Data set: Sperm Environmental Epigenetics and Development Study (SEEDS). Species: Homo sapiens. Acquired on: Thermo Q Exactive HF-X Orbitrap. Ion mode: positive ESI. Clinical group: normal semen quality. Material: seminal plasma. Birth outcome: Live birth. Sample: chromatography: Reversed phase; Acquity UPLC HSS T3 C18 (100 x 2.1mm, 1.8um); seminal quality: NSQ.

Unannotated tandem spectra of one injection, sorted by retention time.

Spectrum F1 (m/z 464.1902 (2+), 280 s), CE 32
72.0809 [60] 226.1019 [21] 283.6158 [16] 342.1558 [27] 348.1373 [18] 350.1346 [20] 396.6454 [18] 399.6683 [30] 405.6507 [42] 406.1497 [17] 414.6564 [40] 455.1850 [74] 455.6858 [31] 464.1898 [100]

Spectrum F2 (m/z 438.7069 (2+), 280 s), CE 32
70.0651 [60] 74.0600 [41] 84.0439 [16] 84.0812 [31] 86.0967 [48] 110.0713 [100] 120.0810 [61] 129.1030 [32] 132.1026 [17] 136.0758 [37] 231.1123 [27] 351.5228 [17] 438.7045 [29] 478.7423 [14]

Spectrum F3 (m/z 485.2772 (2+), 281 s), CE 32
70.0652 [7] 72.0810 [4] 84.0808 [33] 110.0718 [7] 110.0967 [15] 116.0711 [7] 129.1024 [17] 155.1182 [6] 454.7684 [19] 455.2693 [9] 463.2824 [100] 463.7830 [35] 485.2831 [36] 771.4479 [8]

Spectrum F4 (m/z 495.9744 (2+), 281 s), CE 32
70.0651 [57] 84.0441 [55] 84.0805 [37] 86.0961 [59] 110.0708 [57] 129.1021 [40] 173.1301 [29] 187.1433 [61] 267.1024 [28] 285.1149 [67] 303.1236 [59] 382.1629 [100] 398.1984 [30] 474.2726 [68]

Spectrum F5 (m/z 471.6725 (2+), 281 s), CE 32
70.0288 [25] 72.0809 [100] 84.0443 [31] 84.0809 [49] 118.0867 [19] 129.1024 [76] 155.0815 [24] 239.1501 [22] 240.1332 [27] 355.1578 [22] 404.6304 [20] 411.6578 [20] 454.1632 [46] 463.1712 [66]

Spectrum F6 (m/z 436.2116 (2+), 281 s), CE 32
72.0808 [100] 84.0445 [23] 84.0808 [19] 118.0863 [22] 129.1023 [60] 226.1187 [12] 239.1505 [14] 240.1338 [18] 337.1503 [25] 355.1610 [55] 361.2080 [17] 383.1570 [11] 472.2419 [13] 754.3360 [11]

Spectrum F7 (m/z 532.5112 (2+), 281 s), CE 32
84.0444 [24] 84.0809 [61] 86.0964 [28] 110.0713 [100] 129.1022 [54] 156.0753 [19] 191.9713 [18] 201.1240 [19] 323.0662 [23] 404.1142 [13] 420.1203 [12] 515.1963 [32] 527.7677 [18] 532.5077 [16]

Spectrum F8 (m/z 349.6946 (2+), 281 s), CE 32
70.0651 [27] 84.0445 [13] 86.0964 [43] 110.0705 [10] 166.0968 [33] 172.0381 [26] 173.0391 [29] 275.6455 [13] 284.6429 [26] 293.1525 [32] 293.6498 [25] 302.8215 [11] 332.1802 [13] 341.1878 [100]

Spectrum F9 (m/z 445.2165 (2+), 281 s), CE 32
72.0808 [100] 84.0445 [41] 84.0808 [20] 102.0552 [19] 118.0862 [26] 129.1021 [68] 239.1489 [20] 240.1358 [21] 337.1483 [25] 355.1607 [66] 361.2092 [25] 472.2439 [18] 489.2687 [16] 754.3269 [15]

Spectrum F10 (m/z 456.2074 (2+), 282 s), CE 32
72.0809 [38] 84.0446 [23] 84.0803 [8] 101.0706 [7] 102.0549 [25] 129.1025 [20] 355.1600 [14] 391.6873 [8] 397.6637 [16] 406.6708 [13] 435.2327 [8] 447.2014 [79] 447.7028 [32] 456.2069 [100]

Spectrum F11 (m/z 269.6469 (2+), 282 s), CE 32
81.0698 [6] 84.0809 [22] 86.0965 [100] 99.0803 [6] 112.1119 [5] 129.1022 [18] 130.0860 [23] 136.0758 [20] 147.1129 [31] 208.9902 [14] 251.0950 [12] 260.7092 [5] 310.1754 [20] 425.2029 [33]

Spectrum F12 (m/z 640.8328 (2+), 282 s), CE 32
129.1022 [22] 157.0975 [3] 166.0975 [8] 185.0907 [3] 240.1346 [4] 251.1116 [4] 268.1407 [5] 332.1455 [8] 631.8234 [4] 640.8333 [100] 712.3549 [3] 836.4421 [3] 921.5289 [3] 949.5266 [4]

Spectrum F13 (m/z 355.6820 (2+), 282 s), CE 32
55.0545 [6] 72.0808 [100] 84.0444 [18] 84.0809 [7] 86.0965 [5] 129.1023 [29] 145.0598 [5] 181.0608 [11] 222.1238 [7] 226.1181 [8] 227.0668 [7] 272.1248 [5] 284.0877 [12] 337.1517 [12]

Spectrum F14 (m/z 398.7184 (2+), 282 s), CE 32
56.1155 [15] 84.0809 [88] 86.0969 [75] 88.0396 [31] 109.4606 [19] 110.0723 [100] 120.9834 [16] 129.1019 [55] 156.0767 [20] 201.1227 [61] 219.4634 [15] 302.7967 [32] 454.9144 [19] 455.2514 [46]

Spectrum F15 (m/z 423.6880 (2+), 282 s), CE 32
70.0654 [10] 84.0447 [11] 84.0810 [12] 86.0963 [30] 110.0713 [41] 129.1013 [17] 135.8923 [9] 195.0889 [15] 201.1228 [22] 216.2643 [10] 308.1699 [12] 324.0790 [100] 325.0799 [10] 596.4230 [9]

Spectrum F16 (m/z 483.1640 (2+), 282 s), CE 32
70.0652 [79] 84.0445 [29] 84.0808 [40] 86.0965 [42] 101.0712 [26] 110.0715 [70] 129.1021 [47] 187.1443 [100] 188.1470 [18] 215.1388 [17] 428.9655 [18] 474.1525 [16] 571.6136 [42] 571.9446 [32]

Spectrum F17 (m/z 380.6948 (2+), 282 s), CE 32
70.0288 [28] 72.0809 [76] 84.0807 [41] 86.0965 [45] 88.0397 [19] 110.0713 [49] 129.1024 [100] 156.1022 [13] 186.0876 [13] 201.1235 [94] 226.1193 [24] 240.1378 [13] 456.7681 [33] 457.2657 [15]

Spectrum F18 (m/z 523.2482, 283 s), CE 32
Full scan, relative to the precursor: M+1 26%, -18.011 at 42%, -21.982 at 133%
273.1184 [100] 523.2480 [38]

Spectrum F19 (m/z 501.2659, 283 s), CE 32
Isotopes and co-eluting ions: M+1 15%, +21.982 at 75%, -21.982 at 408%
273.1185 [100]

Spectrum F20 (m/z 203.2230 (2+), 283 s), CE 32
112.1121 [54] 129.1387 [100] 170.9899 [5] 185.0061 [5] 189.0000 [13] 203.2227 [25]

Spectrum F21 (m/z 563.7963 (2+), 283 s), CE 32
84.0445 [87] 84.0808 [73] 87.0555 [24] 101.0711 [22] 106.0500 [100] 110.0715 [61] 129.1024 [63] 141.1025 [33] 199.0713 [24] 212.1020 [22] 217.0821 [33] 554.2593 [21] 678.3250 [37] 678.6595 [24]

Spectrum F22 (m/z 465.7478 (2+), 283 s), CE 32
72.0807 [54] 84.0446 [55] 84.0812 [34] 86.0964 [100] 102.0549 [28] 129.1023 [81] 130.0500 [31] 147.0768 [35] 201.1233 [46] 226.1207 [28] 231.0988 [36] 259.0923 [34] 354.1643 [28] 460.2504 [60]

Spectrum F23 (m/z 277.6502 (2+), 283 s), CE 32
56.0500 [15] 74.0601 [84] 84.0444 [45] 110.0714 [100] 116.0709 [35] 120.0811 [68] 161.0924 [16] 166.0868 [54] 231.1126 [41] 235.1200 [16] 251.1493 [22] 320.1724 [18] 338.1815 [25] 453.2529 [19]

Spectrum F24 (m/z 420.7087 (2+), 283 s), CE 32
84.0444 [66] 84.0808 [74] 86.0962 [48] 101.0712 [39] 106.0500 [76] 110.0717 [50] 129.1023 [100] 136.0762 [95] 217.0824 [32] 223.1087 [24] 227.1383 [20] 244.1299 [28] 411.6996 [20] 474.9261 [24]

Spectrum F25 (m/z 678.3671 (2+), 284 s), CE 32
110.0714 [19] 129.1024 [18] 130.0497 [5] 147.0767 [5] 201.1234 [20] 229.1176 [6] 234.1084 [6] 266.1608 [5] 343.1611 [8] 414.1992 [7] 564.3051 [5] 669.8584 [5] 678.3672 [100] 829.4592 [5]

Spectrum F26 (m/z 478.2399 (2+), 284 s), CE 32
70.0653 [30] 84.0442 [21] 84.0808 [18] 86.0965 [56] 101.0706 [14] 110.0715 [100] 120.0808 [18] 129.1030 [19] 136.0764 [21] 173.1285 [100] 201.1219 [29] 251.1378 [79] 478.2341 [21] 755.3664 [31]

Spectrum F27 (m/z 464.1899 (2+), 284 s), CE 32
70.0655 [40] 72.0804 [64] 84.0448 [82] 84.0810 [75] 86.0967 [60] 102.0553 [39] 110.0724 [99] 129.1026 [100] 235.1629 [69] 319.8036 [35] 342.1580 [42] 405.6554 [50] 419.8590 [35] 455.1845 [79]

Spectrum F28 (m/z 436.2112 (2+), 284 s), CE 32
70.0652 [19] 72.0810 [80] 84.0450 [27] 84.0813 [33] 86.0969 [33] 104.1077 [25] 110.0720 [54] 118.0870 [27] 129.1024 [69] 201.1239 [25] 226.1190 [31] 239.1508 [20] 337.1508 [100] 355.1591 [49]

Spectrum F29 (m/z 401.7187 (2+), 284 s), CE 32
72.0810 [52] 84.0445 [42] 84.0811 [21] 86.0965 [100] 102.0550 [24] 129.1024 [59] 147.1130 [27] 231.0979 [23] 241.0832 [21] 261.1559 [33] 332.1929 [83] 354.1666 [22] 431.2609 [36] 544.3435 [21]

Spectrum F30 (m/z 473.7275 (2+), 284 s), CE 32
72.0809 [87] 84.0446 [38] 84.0812 [28] 101.0712 [21] 102.0553 [42] 129.1024 [74] 141.0659 [69] 159.0766 [100] 187.0720 [61] 239.1501 [24] 240.1336 [26] 355.1593 [30] 361.2079 [28] 760.3800 [32]

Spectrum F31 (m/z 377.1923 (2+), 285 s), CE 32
84.0446 [46] 84.0808 [30] 86.0965 [24] 102.0553 [15] 129.1024 [68] 130.0501 [100] 136.0759 [81] 147.0767 [100] 198.1240 [15] 226.1190 [21] 244.1290 [21] 248.1324 [23] 310.1332 [15] 510.2839 [16]

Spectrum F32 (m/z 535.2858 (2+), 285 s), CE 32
84.0809 [21] 86.0966 [8] 129.1025 [32] 159.0914 [7] 203.1030 [100] 204.1052 [6] 240.1354 [8] 244.0929 [9] 292.1293 [6] 420.2400 [5] 535.2852 [56] 754.3704 [5] 867.4686 [24] 868.4757 [11]

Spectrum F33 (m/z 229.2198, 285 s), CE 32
70.0653 [7] 86.0965 [57] 116.0708 [100]

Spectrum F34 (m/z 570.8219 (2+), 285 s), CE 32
84.0810 [17] 86.0965 [21] 110.0715 [40] 129.1022 [22] 147.1128 [9] 201.1236 [52] 229.1178 [8] 248.1587 [7] 266.1623 [9] 343.1613 [7] 561.8195 [9] 562.3168 [12] 570.8223 [100] 614.3597 [7]

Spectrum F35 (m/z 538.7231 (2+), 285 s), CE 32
84.0442 [54] 84.0810 [32] 86.0965 [37] 87.0560 [32] 101.0709 [27] 110.0715 [70] 129.1025 [30] 130.0669 [36] 133.0611 [100] 156.0761 [32] 226.0829 [24] 243.1055 [33] 244.0926 [31] 289.0936 [39]

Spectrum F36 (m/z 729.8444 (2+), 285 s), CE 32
110.0715 [9] 129.1020 [11] 273.1184 [100] 273.1855 [4] 274.1242 [6] 501.2603 [17] 723.3325 [5]

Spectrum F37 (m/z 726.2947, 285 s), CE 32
70.0653 [84] 74.0597 [33] 84.0451 [74] 84.0813 [60] 101.0715 [42] 110.0713 [71] 120.0810 [100] 129.1024 [38] 212.1039 [46] 230.1171 [45] 302.7876 [45] 406.6651 [35] 464.2248 [39] 726.2878 [46]

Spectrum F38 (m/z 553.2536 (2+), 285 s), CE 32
83.0604 [10] 84.0445 [41] 84.0809 [30] 86.0965 [14] 102.0555 [14] 110.0714 [100] 112.1122 [14] 129.1024 [36] 129.1393 [18] 136.0752 [30] 165.0551 [11] 209.1380 [12] 237.1255 [17] 355.1610 [11]

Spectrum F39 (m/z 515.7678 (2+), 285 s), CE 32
72.0811 [19] 84.0448 [51] 84.0812 [65] 86.0966 [55] 110.0718 [88] 129.1031 [100] 140.0729 [21] 159.0803 [20] 203.1034 [29] 231.0969 [24] 493.2359 [25] 515.7604 [24] 657.3400 [64] 657.8487 [51]

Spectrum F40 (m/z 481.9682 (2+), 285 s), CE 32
70.0654 [21] 84.0442 [25] 84.0809 [38] 86.0965 [13] 101.0707 [8] 110.0715 [100] 129.1027 [28] 187.1443 [18] 251.1380 [24] 252.1401 [23] 253.1411 [20] 477.7328 [10] 477.9835 [8] 525.2415 [8]

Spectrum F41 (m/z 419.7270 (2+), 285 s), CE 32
70.0653 [25] 84.0453 [19] 84.0810 [56] 86.0966 [48] 86.6037 [20] 100.9382 [21] 103.4557 [19] 110.0721 [100] 112.1127 [21] 129.1026 [45] 227.1383 [32] 273.1231 [27] 411.6826 [23] 474.5819 [32]

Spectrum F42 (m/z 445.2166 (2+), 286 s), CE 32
72.0810 [78] 84.0445 [100] 84.0808 [32] 86.0963 [56] 101.0712 [20] 102.0553 [21] 110.0715 [54] 118.0855 [16] 129.1021 [72] 130.0494 [27] 201.1234 [59] 337.1461 [16] 355.1615 [38] 361.2114 [16]

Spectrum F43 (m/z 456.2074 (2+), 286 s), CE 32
70.0652 [45] 84.0443 [42] 84.0806 [40] 86.0963 [39] 110.0712 [100] 116.0713 [17] 129.1016 [69] 130.0869 [13] 141.0663 [18] 158.0928 [24] 186.0862 [13] 201.1240 [23] 399.7455 [11] 404.7291 [12]

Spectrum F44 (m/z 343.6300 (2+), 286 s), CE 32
70.0288 [43] 87.0554 [73] 88.0393 [35] 99.0078 [29] 110.0715 [99] 130.0652 [45] 156.0770 [31] 159.0919 [29] 185.0560 [32] 253.0930 [42] 283.6032 [40] 305.5987 [100] 306.0990 [32] 457.1802 [35]

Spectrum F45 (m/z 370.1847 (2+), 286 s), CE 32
84.0810 [11] 86.0965 [100] 129.1024 [58] 136.0755 [18] 186.1240 [13] 229.1182 [9] 234.1465 [5] 243.1451 [5] 251.1011 [8] 348.1889 [15] 370.1826 [11] 511.2519 [6] 626.2767 [15]

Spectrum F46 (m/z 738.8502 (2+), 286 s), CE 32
102.0549 [5] 129.1024 [10] 241.0807 [4] 355.1639 [6] 552.2936 [7] 576.3094 [7] 609.8094 [8] 674.3297 [18] 674.8313 [7] 691.3406 [6] 729.8490 [16] 730.3346 [9] 738.8538 [100] 819.4375 [5]

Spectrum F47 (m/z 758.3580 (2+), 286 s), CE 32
110.0718 [14] 129.1023 [15] 226.1202 [4] 311.1359 [5] 571.2662 [4] 693.2974 [3] 694.3264 [4] 705.8478 [3] 740.3304 [3] 748.8217 [13] 749.3326 [13] 749.8257 [8] 750.3313 [3] 758.3503 [100]

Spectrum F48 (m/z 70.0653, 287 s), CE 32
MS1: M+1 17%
68.0496 [2] 70.0653 [100]

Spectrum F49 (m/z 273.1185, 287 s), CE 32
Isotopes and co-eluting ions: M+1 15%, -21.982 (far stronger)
62.9815 [1] 77.9686 [1] 158.0186 [1] 160.0354 [2] 202.9122 [3] 216.0488 [6] 218.8681 [1] 229.1273 [1] 230.9078 [1] 240.8930 [1] 255.1058 [1] 258.9013 [3] 273.1184 [100]

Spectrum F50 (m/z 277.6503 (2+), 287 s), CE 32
56.0498 [17] 74.0601 [97] 84.0445 [22] 86.0967 [12] 110.0714 [100] 116.0707 [37] 120.0812 [24] 161.0921 [21] 235.1203 [19] 251.1499 [25] 253.1285 [13] 320.1706 [15] 338.1820 [26] 453.2471 [24]

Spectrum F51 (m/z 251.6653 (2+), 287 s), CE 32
84.0439 [4] 84.0808 [15] 86.0965 [40] 129.1021 [8] 130.0864 [23] 138.0527 [100] 139.0552 [7] 147.1127 [24] 154.0838 [49] 197.1288 [13] 260.1974 [4]

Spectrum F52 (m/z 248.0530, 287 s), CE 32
60.0810 [28] 61.0843 [7] 145.0843 [6] 146.0602 [20] 147.0635 [30] 188.0707 [32] 189.0740 [100] 248.0546 [7]

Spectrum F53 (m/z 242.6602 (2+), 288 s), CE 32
70.0651 [20] 84.0809 [66] 86.0965 [100] 100.0216 [20] 129.1022 [16] 130.0865 [67] 147.1130 [55] 156.0478 [58] 183.9125 [84] 197.0753 [24] 197.1277 [26] 201.9237 [29] 202.0541 [17] 227.9382 [34]

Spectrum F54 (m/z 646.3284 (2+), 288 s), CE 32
101.0712 [14] 129.1022 [29] 130.0500 [57] 143.1178 [18] 145.0622 [10] 147.0764 [100] 171.1140 [9] 216.1365 [9] 218.1136 [19] 275.1365 [9] 362.1646 [22] 646.3195 [50] 930.4910 [9] 1145.5994 [12]

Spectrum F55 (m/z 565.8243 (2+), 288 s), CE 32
84.0809 [32] 86.0965 [29] 129.1024 [100] 147.0766 [11] 186.1236 [16] 215.1394 [11] 234.1084 [11] 240.1341 [12] 419.2253 [11] 444.7621 [16] 548.2682 [11] 565.8245 [88] 647.3370 [13] 760.4206 [9]

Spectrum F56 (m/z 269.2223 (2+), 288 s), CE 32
182.0578 [48] 210.0526 [100]

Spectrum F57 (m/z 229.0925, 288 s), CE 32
70.0652 [7] 86.0965 [57] 116.0707 [100]

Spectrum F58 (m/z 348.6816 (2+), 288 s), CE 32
84.0806 [30] 86.0962 [23] 129.1023 [100] 151.0389 [53] 172.0368 [52] 182.0823 [32] 198.1223 [21] 201.1231 [18] 226.1190 [42] 244.1284 [51] 348.6817 [20] 357.2105 [25] 625.3216 [55] 626.3149 [17]

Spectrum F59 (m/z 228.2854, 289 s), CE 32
70.0652 [9] 86.0964 [62] 116.0706 [100]

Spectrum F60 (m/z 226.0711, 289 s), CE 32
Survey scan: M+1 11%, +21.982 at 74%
151.0391 [100]

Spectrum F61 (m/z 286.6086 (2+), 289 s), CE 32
88.0394 [15] 110.0714 [50] 130.0653 [100] 159.0918 [21] 170.0601 [18] 188.0707 [47] 206.0924 [34] 225.0982 [13] 246.0875 [17] 253.0929 [45] 254.6007 [15] 255.0947 [13] 263.6056 [58] 264.1075 [16]

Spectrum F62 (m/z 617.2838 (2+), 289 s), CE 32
101.0707 [21] 102.0550 [55] 110.0717 [24] 129.1024 [41] 130.0499 [72] 147.0768 [84] 217.0826 [17] 234.1083 [62] 240.1366 [18] 259.0925 [45] 355.1613 [30] 552.7616 [26] 617.2886 [100] 975.4808 [23]

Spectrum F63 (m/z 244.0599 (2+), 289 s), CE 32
60.0811 [4] 83.0492 [23] 85.0285 [100] 101.0600 [8] 185.0810 [72]

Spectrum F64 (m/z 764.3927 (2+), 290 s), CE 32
110.0713 [22] 129.1020 [8] 130.0497 [10] 147.0762 [15] 150.3609 [6] 220.1083 [5] 237.1379 [12] 374.3118 [6] 548.7032 [5] 691.3459 [6] 755.3738 [12] 755.8578 [15] 756.3571 [9] 764.3837 [100]

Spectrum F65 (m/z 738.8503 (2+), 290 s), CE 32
110.0718 [6] 129.1021 [23] 145.0603 [4] 159.0945 [4] 226.1183 [4] 355.1335 [4] 511.2260 [6] 588.3094 [8] 645.8110 [6] 646.3198 [4] 648.3298 [4] 729.8340 [4] 738.8484 [100] 763.3598 [5]

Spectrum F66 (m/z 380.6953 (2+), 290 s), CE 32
70.0289 [27] 72.0809 [100] 84.0809 [17] 101.0710 [11] 118.0864 [13] 129.1024 [68] 145.0609 [16] 173.0561 [16] 226.1188 [27] 239.1504 [19] 240.1340 [20] 361.2078 [11] 472.2429 [12] 489.2677 [11]

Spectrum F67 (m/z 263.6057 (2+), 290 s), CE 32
88.0395 [31] 110.0715 [79] 132.0812 [18] 159.0920 [58] 190.0612 [12] 206.0924 [100] 206.5939 [22] 233.5941 [20] 246.0872 [41] 253.0941 [13] 254.6003 [25] 255.0954 [29] 263.6061 [33] 274.1190 [20]

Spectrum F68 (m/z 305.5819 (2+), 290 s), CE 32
130.0654 [100] 131.0687 [7] 159.0929 [4] 218.8700 [6] 248.0672 [8] 265.0637 [4] 296.5767 [10] 305.5801 [14] 308.0677 [11] 481.0971 [4]

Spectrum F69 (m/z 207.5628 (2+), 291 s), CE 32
84.9594 [100] 90.9479 [51] 100.9915 [49] 104.1075 [77] 146.9679 [65] 146.9966 [67] 157.9671 [75] 164.9780 [48] 165.0081 [65] 174.9923 [74] 175.9767 [48] 178.9592 [85] 192.9743 [96] 207.5626 [50]

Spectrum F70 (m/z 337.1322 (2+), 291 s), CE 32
56.0497 [8] 74.0600 [30] 102.0551 [21] 110.0712 [31] 120.0654 [48] 130.0653 [100] 206.0926 [7] 213.0979 [8] 225.0976 [12] 236.0661 [10] 253.0929 [57] 263.6074 [13] 350.1042 [9] 368.1215 [30]

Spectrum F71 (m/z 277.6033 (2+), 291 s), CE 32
74.0601 [33] 84.0446 [29] 88.0389 [19] 110.0715 [89] 116.0709 [22] 130.0654 [32] 185.1086 [36] 205.9876 [23] 206.0944 [37] 218.8682 [21] 231.1129 [100] 233.5959 [21] 254.6025 [24] 263.6067 [46]

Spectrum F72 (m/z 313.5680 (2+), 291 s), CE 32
72.0808 [13] 84.0806 [7] 91.0544 [17] 129.1027 [10] 130.0653 [23] 149.0238 [11] 226.1181 [15] 281.0513 [25] 282.0490 [7] 283.0296 [8] 297.0460 [8] 299.0621 [100] 300.0630 [27] 303.1232 [15]

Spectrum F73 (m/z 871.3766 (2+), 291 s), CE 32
120.0805 [18] 129.1023 [100] 186.0880 [25] 235.1197 [33] 319.1402 [37] 810.7451 [39] 862.3976 [23] 862.8659 [55] 863.3735 [32] 865.0965 [33] 865.4206 [36] 872.9243 [18] 1051.5522 [21] 1052.5471 [23]

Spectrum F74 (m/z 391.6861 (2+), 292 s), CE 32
70.0286 [5] 72.0809 [55] 84.0811 [6] 101.0710 [8] 129.1023 [17] 226.1184 [5] 239.1503 [7] 240.1337 [7] 272.1214 [5] 334.1735 [7] 342.1518 [16] 383.1722 [12] 391.6861 [100] 683.3036 [7]

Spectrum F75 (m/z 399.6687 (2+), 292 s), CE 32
72.0809 [100] 110.0716 [45] 127.0870 [12] 186.1242 [33] 226.1043 [15] 283.6152 [15] 342.1553 [15] 350.1333 [47] 350.6343 [13] 388.5152 [15] 391.1613 [12] 399.6691 [88] 443.2033 [13] 492.7434 [28]

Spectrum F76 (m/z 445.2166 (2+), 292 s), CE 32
72.0809 [100] 84.0444 [36] 84.0808 [19] 102.0550 [18] 118.0863 [20] 129.1023 [65] 239.1503 [18] 240.1339 [22] 337.1504 [22] 355.1611 [57] 361.2081 [22] 383.1564 [14] 472.2422 [15] 489.2679 [17]

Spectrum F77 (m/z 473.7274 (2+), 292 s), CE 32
72.0809 [62] 84.0447 [26] 84.0809 [21] 102.0549 [33] 118.0863 [21] 129.1024 [79] 141.0659 [71] 159.0766 [100] 187.0718 [62] 239.1502 [23] 240.1344 [30] 361.2077 [24] 380.6944 [25] 760.3841 [30]

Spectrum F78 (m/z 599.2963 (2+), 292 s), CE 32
110.0716 [40] 127.0866 [8] 141.1022 [13] 169.0973 [11] 186.1239 [60] 214.1184 [23] 492.7433 [7] 590.2928 [9] 590.7878 [12] 599.2983 [100] 756.3683 [8] 885.4053 [10] 984.4780 [18] 985.4692 [7]

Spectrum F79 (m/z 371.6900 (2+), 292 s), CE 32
70.0290 [13] 72.0809 [100] 84.0808 [20] 101.0712 [11] 110.0713 [14] 118.0864 [13] 127.0504 [25] 129.1024 [61] 226.1188 [89] 239.1499 [15] 240.1342 [22] 254.1132 [12] 355.1610 [15] 472.2413 [14]

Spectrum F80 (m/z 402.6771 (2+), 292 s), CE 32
70.0287 [11] 72.0810 [29] 129.1018 [6] 226.1192 [6] 324.1624 [7] 353.1389 [9] 370.6456 [6] 392.6714 [15] 402.6756 [100] 435.2310 [10] 568.2688 [7] 667.3295 [8] 782.3632 [23] 783.3541 [8]

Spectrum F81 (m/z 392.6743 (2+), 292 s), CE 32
70.0287 [15] 72.0809 [94] 73.0840 [9] 84.0807 [10] 101.0712 [10] 118.0859 [12] 129.1027 [21] 240.1369 [10] 342.6540 [23] 383.1757 [10] 383.6722 [31] 384.1721 [14] 392.6794 [100] 684.3036 [8]

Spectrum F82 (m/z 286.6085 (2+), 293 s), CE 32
72.0807 [73] 88.0395 [21] 110.0713 [50] 129.1024 [44] 130.0650 [100] 170.0575 [17] 188.0716 [41] 197.0918 [28] 206.0935 [21] 211.1069 [22] 240.1366 [19] 253.0932 [51] 254.6015 [17] 263.6071 [48]

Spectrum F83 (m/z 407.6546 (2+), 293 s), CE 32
70.0292 [21] 72.0809 [100] 84.0807 [27] 118.0868 [15] 127.0507 [12] 129.1033 [17] 282.5981 [11] 313.1231 [18] 349.1162 [38] 349.6192 [15] 350.1412 [34] 358.1207 [17] 398.6491 [18] 407.6530 [37]

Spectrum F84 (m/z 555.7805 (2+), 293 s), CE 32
110.0714 [33] 127.0868 [15] 141.1023 [21] 156.0770 [37] 169.0972 [19] 186.1238 [100] 201.1234 [9] 214.1185 [37] 449.2252 [16] 555.7798 [93] 669.3315 [11] 798.3757 [18] 897.4421 [31] 898.4459 [11]

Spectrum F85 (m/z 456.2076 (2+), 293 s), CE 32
72.0809 [46] 84.0445 [31] 84.0810 [9] 102.0551 [27] 129.1023 [23] 267.0598 [10] 355.1610 [14] 391.6815 [10] 397.6692 [20] 406.6751 [14] 435.2298 [11] 447.2025 [76] 447.7018 [38] 456.2070 [100]

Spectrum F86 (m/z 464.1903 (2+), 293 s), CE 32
72.0808 [55] 84.0448 [12] 84.0809 [11] 226.1025 [14] 283.6161 [14] 342.1545 [28] 350.1351 [19] 399.6703 [31] 405.6516 [32] 406.1497 [13] 414.6569 [25] 455.1844 [100] 455.6838 [33] 464.1908 [88]

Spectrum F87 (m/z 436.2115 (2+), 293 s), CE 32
70.0652 [44] 72.0809 [100] 84.0444 [31] 84.0809 [34] 86.0968 [19] 110.0717 [24] 118.0865 [19] 129.1024 [82] 240.1339 [21] 337.1509 [24] 355.1602 [63] 361.2099 [23] 472.2442 [18] 489.2668 [18]

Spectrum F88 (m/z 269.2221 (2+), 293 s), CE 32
58.0657 [26] 81.0699 [100] 84.0809 [33] 99.0804 [84] 112.1122 [64] 182.0575 [22] 202.6672 [25] 210.0510 [40] 211.1802 [22] 251.7029 [21] 260.2109 [23] 260.7100 [32] 269.2209 [91] 421.3542 [26]

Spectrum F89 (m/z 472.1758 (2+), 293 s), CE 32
70.0289 [11] 72.0808 [35] 83.0605 [10] 84.0447 [15] 84.0809 [31] 86.0965 [14] 110.0715 [14] 129.1024 [100] 222.1230 [18] 239.1514 [19] 240.1340 [54] 337.1535 [11] 355.1631 [38] 463.1744 [18]

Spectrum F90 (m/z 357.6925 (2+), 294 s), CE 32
70.0293 [53] 70.0653 [26] 72.0811 [100] 84.0442 [21] 84.0807 [28] 86.0960 [27] 110.0717 [20] 128.0712 [16] 129.1024 [80] 226.1160 [20] 240.1382 [21] 349.1822 [37] 357.6926 [19] 426.2369 [18]

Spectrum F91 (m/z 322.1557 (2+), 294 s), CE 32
70.0296 [67] 72.0816 [81] 84.0449 [31] 84.0816 [26] 129.1020 [100] 145.0620 [47] 173.0588 [30] 218.8687 [43] 226.1209 [57] 240.1370 [23] 300.1902 [48] 308.0534 [27] 355.1660 [24] 372.1915 [37]
